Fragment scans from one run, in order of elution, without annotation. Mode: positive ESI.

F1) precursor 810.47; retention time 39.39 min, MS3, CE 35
256.174=25|261.037=15|275.617=6|277.271=7|360.221=8|373.972=10|424.746=7|499.444=11|500.453=7|516.468=99|634.507=6|635.251=12|651.780=22|662.437=55|679.317=62|680.587=13|697.508=100|764.411=11|773.967=10|776.606=20|792.378=46|793.363=25

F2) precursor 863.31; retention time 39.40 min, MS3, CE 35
656.669=58|719.539=100|732.592=32|781.660=62

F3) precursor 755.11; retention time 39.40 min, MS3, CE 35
437.472=21|475.651=12|569.306=100|590.923=26

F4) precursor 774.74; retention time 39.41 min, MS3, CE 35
340.309=30|525.923=15|647.155=33|722.796=100|754.269=17

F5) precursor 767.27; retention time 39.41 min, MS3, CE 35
209.693=39|266.716=7|275.062=19|635.145=73|715.752=100|748.726=26

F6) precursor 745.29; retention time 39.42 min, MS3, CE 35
375.846=35|582.784=58|719.998=31|734.745=100

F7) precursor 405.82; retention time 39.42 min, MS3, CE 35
120.521=47|210.855=30|233.355=100|261.220=73|266.469=51|349.732=39

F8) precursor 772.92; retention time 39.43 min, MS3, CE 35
525.483=64|750.889=100

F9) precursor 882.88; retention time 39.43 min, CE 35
406.075=15|713.538=16|762.340=13|767.115=23|770.242=13|794.525=15|803.214=21|810.607=100|811.539=39|812.604=14|820.743=19|831.049=15|837.275=20|838.395=13|843.132=18|844.681=16|855.568=24|860.158=13|863.223=43|865.568=12|868.972=14|871.949=21

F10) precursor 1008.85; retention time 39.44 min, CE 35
739.226=27|810.678=100|811.651=35|859.209=31|862.371=24|894.348=28|909.216=26|919.973=38|923.385=74|924.028=42|928.518=42|930.653=48|945.667=32|962.397=49|968.824=27|972.230=34|976.243=75|982.241=29|985.234=52|986.121=35|994.276=34|995.131=42

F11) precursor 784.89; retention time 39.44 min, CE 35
405.930=97|550.421=33|588.919=24|644.103=34|658.782=28|667.458=34|668.425=26|682.798=22|713.601=61|722.837=37|734.511=67|739.336=23|745.436=81|755.573=100|757.567=50|760.060=22|767.164=95|767.926=24|768.823=27|770.583=60|771.843=43|773.876=71

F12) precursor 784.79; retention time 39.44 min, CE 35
405.995=61|550.382=19|619.911=25|636.768=15|656.472=19|713.602=29|734.535=50|736.988=18|739.342=47|742.661=19|745.626=44|753.168=24|756.933=33|758.807=18|762.097=17|763.029=22|765.091=100|766.697=47|767.440=94|768.641=16|774.004=61|774.850=61

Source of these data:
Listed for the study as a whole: food metagenome, blank sample
Acquired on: LTQ-FT (Thermo Fisher Scientific)
Run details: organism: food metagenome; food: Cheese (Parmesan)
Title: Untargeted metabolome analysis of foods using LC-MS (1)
